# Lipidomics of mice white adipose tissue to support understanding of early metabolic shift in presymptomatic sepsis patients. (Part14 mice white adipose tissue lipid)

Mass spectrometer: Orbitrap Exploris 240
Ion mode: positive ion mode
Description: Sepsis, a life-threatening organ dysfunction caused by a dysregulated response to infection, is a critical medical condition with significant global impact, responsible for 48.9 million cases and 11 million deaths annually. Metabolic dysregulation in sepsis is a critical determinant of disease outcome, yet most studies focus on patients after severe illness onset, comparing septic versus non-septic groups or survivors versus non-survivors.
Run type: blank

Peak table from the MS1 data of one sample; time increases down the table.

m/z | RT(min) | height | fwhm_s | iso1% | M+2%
732.446 | 17.98 | 6.2e4 | 26 | - | -
785.577 | 17.98 | 5.7e4 | 7 | - | -
1008.732 | 17.98 | 5.0e4 | 9 | - | -
739.887 | 17.99 | 1.1e5 | 25 | - | -
663.167 | 17.99 | 6.6e4 | 8 | - | -
788.680 | 17.99 | 5.9e4 | 11 | - | -
573.359 | 17.99 | 5.6e4 | 22 | - | -
1188.377 | 17.99 | 5.3e4 | 7 | - | -
779.576 | 18.00 | 8.4e4 | 4 | - | -
777.576 | 18.00 | 8.4e4 | 43 | - | -
956.708 | 18.00 | 7.1e4 | 34 | - | -
864.633 | 18.00 | 6.6e4 | 9 | - | -
1101.815 | 18.00 | 5.4e4 | 18 | - | -
819.279 | 18.00 | 5.0e4 | 7 | - | -
406.389 | 18.00 | 5.0e4 | 28 | - | -
607.959 | 18.00 | 4.9e4 | 6 | - | -
701.859 | 18.01 | 9.5e4 | 32 | - | -
273.167 | 18.01 | 6.9e4 | 121 | - | -
744.654 | 18.01 | 6.5e4 | 10 | - | -
673.493 | 18.01 | 5.0e4 | 6 | - | -
762.560 | 18.02 | 7.9e4 | 18 | - | -
835.618 | 18.02 | 7.0e4 | 7 | - | -
631.393 | 18.02 | 6.9e4 | 55 | - | -
232.897 | 18.02 | 6.0e4 | 18 | - | -
927.688 | 18.03 | 7.4e4 | 24 | - | -
1014.749 | 18.03 | 5.3e4 | 7 | - | -
436.261 | 18.03 | 5.2e4 | 4 | - | -
414.868 | 18.03 | 5.0e4 | 8 | - | -
769.897 | 18.03 | 5.0e4 | 7 | - | -
836.621 | 18.04 | 6.6e4 | 14 | - | -
700.519 | 18.04 | 4.8e4 | 8 | - | -
743.546 | 18.05 | 8.9e4 | 17 | - | -
794.582 | 18.05 | 6.7e4 | 5 | - | -
734.527 | 18.05 | 6.1e4 | 15 | - | -
953.375 | 18.05 | 5.5e4 | 9 | - | -
992.960 | 18.07 | 7.6e4 | 5 | - | -
809.591 | 18.07 | 6.2e4 | 8 | - | -
894.661 | 18.08 | 6.6e4 | 16 | - | -
447.118 | 18.08 | 6.2e4 | 47 | - | -
551.345 | 18.08 | 5.9e4 | 11 | - | -
1130.334 | 18.09 | 5.1e4 | 3 | - | -
832.607 | 18.10 | 7.9e4 | 9 | - | -
791.589 | 18.11 | 7.9e4 | 20 | - | -
469.393 | 18.11 | 7.1e4 | 114 | - | -
585.443 | 18.11 | 6.0e4 | 8 | - | -
593.443 | 18.11 | 4.9e4 | 7 | - | -
239.103 | 18.11 | 4.9e4 | 30 | - | -
1090.740 | 18.12 | 8.1e4 | 202 | - | -
808.594 | 18.12 | 6.8e4 | 5 | - | -
598.222 | 18.12 | 6.7e4 | 130 | - | -
719.535 | 18.12 | 6.1e4 | 11 | - | -
746.259 | 18.12 | 6.0e4 | 26 | - | -
535.335 | 18.12 | 5.8e4 | 10 | - | -
607.960 | 18.13 | 6.7e4 | 6 | - | -
673.414 | 18.13 | 5.7e4 | 26 | - | -
212.143 | 18.13 | 5.3e4 | 28 | - | -
1043.773 | 18.14 | 7.0e4 | 7 | - | -
257.197 | 18.14 | 5.7e4 | 43 | - | -
905.661 | 18.14 | 5.1e4 | 4 | - | -
658.476 | 18.14 | 4.9e4 | 9 | - | -
779.582 | 18.15 | 7.2e4 | 9 | - | -
859.628 | 18.15 | 6.1e4 | 5 | - | -
953.041 | 18.15 | 5.7e4 | 9 | - | -
796.742 | 18.15 | 5.5e4 | 11 | - | -
578.939 | 18.15 | 5.2e4 | 4 | - | -
659.481 | 18.15 | 5.1e4 | 7 | - | -
797.928 | 18.16 | 7.8e4 | 57 | - | -
718.531 | 18.16 | 7.7e4 | 15 | - | -
909.556 | 18.16 | 7.5e4 | 29 | - | -
1071.791 | 18.16 | 6.3e4 | 15 | - | -
653.408 | 18.16 | 6.2e4 | 20 | - | -
666.687 | 18.16 | 5.5e4 | 61 | - | -
753.561 | 18.17 | 8.4e4 | 6 | - | -
772.567 | 18.17 | 8.3e4 | 15 | - | -
875.986 | 18.17 | 7.7e4 | 26 | - | -
565.855 | 18.17 | 7.3e4 | 22 | - | -
983.714 | 18.17 | 7.0e4 | 10 | - | -
631.894 | 18.17 | 5.2e4 | 5 | - | -
686.202 | 18.17 | 5.1e4 | 6 | - | -
369.429 | 18.17 | 4.9e4 | 12 | - | -
710.519 | 18.17 | 4.9e4 | 5 | - | -
806.594 | 18.19 | 8.2e4 | 10 | - | -
815.597 | 18.19 | 7.4e4 | 8 | - | -
927.689 | 18.19 | 6.8e4 | 11 | - | -
788.577 | 18.19 | 5.9e4 | 11 | 97 | -
984.727 | 18.20 | 1.0e5 | 147 | - | -
776.573 | 18.20 | 9.3e4 | 83 | 51 | -
578.437 | 18.20 | 8.7e4 | 61 | - | -
837.291 | 18.20 | 8.0e4 | 100 | - | -
895.000 | 18.20 | 7.8e4 | 38 | - | -
800.716 | 18.20 | 7.3e4 | 49 | - | -
757.556 | 18.20 | 7.2e4 | 6 | - | -
788.679 | 18.20 | 7.1e4 | 15 | - | -
754.553 | 18.20 | 6.6e4 | 10 | - | -
699.515 | 18.20 | 5.5e4 | 5 | - | -
413.266 | 18.20 | 5.1e4 | 27 | - | -
586.416 | 18.20 | 4.8e4 | 15 | - | -
623.804 | 18.21 | 6.9e4 | 51 | 128 | -
876.639 | 18.21 | 6.9e4 | 7 | - | -
672.527 | 18.21 | 6.6e4 | 42 | - | -
991.733 | 18.21 | 6.5e4 | 8 | - | -
557.348 | 18.22 | 6.9e4 | 14 | - | -
403.353 | 18.22 | 6.7e4 | 137 | - | -
682.515 | 18.22 | 6.6e4 | 5 | - | -
587.868 | 18.22 | 6.5e4 | 17 | - | -
585.477 | 18.22 | 4.9e4 | 5 | - | -
834.614 | 18.23 | 7.3e4 | 9 | - | -
604.456 | 18.23 | 6.8e4 | 5 | 101 | -
786.701 | 18.23 | 6.7e4 | 16 | - | -
914.679 | 18.23 | 6.6e4 | 30 | - | -
519.139 | 18.23 | 6.5e4 | 69 | - | -
925.271 | 18.23 | 6.2e4 | 71 | - | -
732.617 | 18.23 | 5.2e4 | 5 | - | -
447.118 | 18.23 | 5.1e4 | 13 | - | -
590.551 | 18.23 | 5.0e4 | 21 | - | -
570.423 | 18.23 | 4.9e4 | 37 | - | -
767.561 | 18.24 | 7.9e4 | 10 | - | -
612.163 | 18.24 | 7.0e4 | 53 | - | -
492.405 | 18.24 | 6.2e4 | 53 | - | -
1020.990 | 18.24 | 5.8e4 | 4 | - | -
1130.334 | 18.24 | 5.6e4 | 8 | - | -
734.528 | 18.24 | 5.5e4 | 7 | - | -
775.564 | 18.25 | 7.2e4 | 14 | - | -
780.571 | 18.25 | 7.2e4 | 7 | - | -
691.506 | 18.25 | 6.5e4 | 16 | - | -
825.604 | 18.26 | 6.8e4 | 6 | - | -
794.581 | 18.26 | 6.3e4 | 5 | - | -
584.358 | 18.26 | 4.9e4 | 34 | - | -
894.664 | 18.29 | 7.4e4 | 5 | - | -
749.548 | 18.29 | 7.0e4 | 34 | - | -
755.554 | 18.29 | 6.7e4 | 16 | - | -
834.225 | 18.29 | 6.5e4 | 18 | - | -
798.928 | 18.29 | 6.5e4 | 6 | - | -
723.582 | 18.30 | 6.7e4 | 71 | - | -
601.472 | 18.30 | 6.6e4 | 24 | - | -
469.296 | 18.30 | 5.9e4 | 36 | - | -
285.928 | 18.30 | 5.3e4 | 68 | - | -
516.374 | 18.30 | 5.3e4 | 33 | - | -
985.731 | 18.31 | 9.2e4 | 24 | - | -
832.607 | 18.31 | 7.5e4 | 7 | - | -
636.981 | 18.31 | 6.8e4 | 53 | - | -
1041.635 | 18.31 | 6.4e4 | 36 | - | -
1129.835 | 18.31 | 6.2e4 | 5 | - | -
568.348 | 18.31 | 5.9e4 | 86 | - | -
615.454 | 18.31 | 5.9e4 | 8 | - | -
652.412 | 18.31 | 5.6e4 | 13 | - | -
862.624 | 18.31 | 5.1e4 | 9 | - | -
897.666 | 18.32 | 1.3e5 | 19 | - | -
765.061 | 18.32 | 6.9e4 | 7 | - | -
890.651 | 18.32 | 6.4e4 | 5 | - | -
256.300 | 18.32 | 5.5e4 | 48 | - | -
741.545 | 18.33 | 7.3e4 | 7 | - | -
847.619 | 18.34 | 9.3e4 | 17 | - | -
772.569 | 18.34 | 8.4e4 | 5 | - | -
830.609 | 18.34 | 7.4e4 | 5 | - | -
717.521 | 18.34 | 5.1e4 | 7 | - | -
304.896 | 18.34 | 5.1e4 | 3 | - | -
775.690 | 18.35 | 7.3e4 | 126 | - | -
820.602 | 18.35 | 6.5e4 | 11 | - | -
1130.837 | 18.35 | 6.2e4 | 5 | - | -
232.897 | 18.35 | 5.8e4 | 28 | - | -
865.528 | 18.35 | 5.4e4 | 14 | - | -
529.415 | 18.35 | 5.3e4 | 6 | - | -
732.447 | 18.35 | 5.3e4 | 20 | - | -
801.589 | 18.36 | 5.3e4 | 6 | - | -
933.693 | 18.37 | 1.0e5 | 27 | - | -
814.598 | 18.37 | 5.9e4 | 7 | - | -
607.960 | 18.37 | 5.7e4 | 7 | - | -
1188.376 | 18.37 | 5.2e4 | 9 | - | -
521.829 | 18.38 | 6.0e4 | 47 | - | -
595.371 | 18.38 | 5.0e4 | 10 | - | -
487.393 | 18.39 | 1.6e5 | 140 | 45 | -
477.302 | 18.39 | 7.0e4 | 15 | - | -
775.565 | 18.39 | 6.8e4 | 20 | - | -
920.558 | 18.39 | 6.1e4 | 49 | - | -
549.917 | 18.39 | 5.7e4 | 4 | - | -
906.260 | 18.39 | 5.0e4 | 4 | - | -
365.105 | 18.39 | 4.8e4 | 10 | - | -
753.561 | 18.41 | 9.5e4 | 25 | - | -
777.576 | 18.41 | 8.2e4 | 7 | - | -
796.582 | 18.41 | 8.1e4 | 20 | - | -
705.213 | 18.41 | 6.3e4 | 33 | - | -
1159.355 | 18.41 | 6.1e4 | 4 | - | -
585.443 | 18.42 | 7.0e4 | 27 | - | -
663.167 | 18.42 | 5.6e4 | 7 | - | -
636.980 | 18.42 | 5.4e4 | 5 | - | -
389.112 | 18.42 | 4.9e4 | 9 | - | -
760.550 | 18.43 | 9.1e4 | 24 | - | -
836.622 | 18.43 | 8.4e4 | 22 | - | -
978.762 | 18.43 | 7.0e4 | 59 | - | -
571.429 | 18.43 | 6.1e4 | 12 | - | -
1076.763 | 18.44 | 7.0e4 | 66 | - | -
242.925 | 18.44 | 6.5e4 | 142 | - | -
859.628 | 18.44 | 5.4e4 | 6 | - | -
212.143 | 18.44 | 5.2e4 | 24 | - | -
746.260 | 18.44 | 5.2e4 | 4 | - | -
659.481 | 18.45 | 8.1e4 | 31 | - | -
956.710 | 18.45 | 7.4e4 | 7 | - | -
1034.824 | 18.45 | 7.3e4 | 34 | - | -
1043.772 | 18.45 | 6.7e4 | 9 | - | -
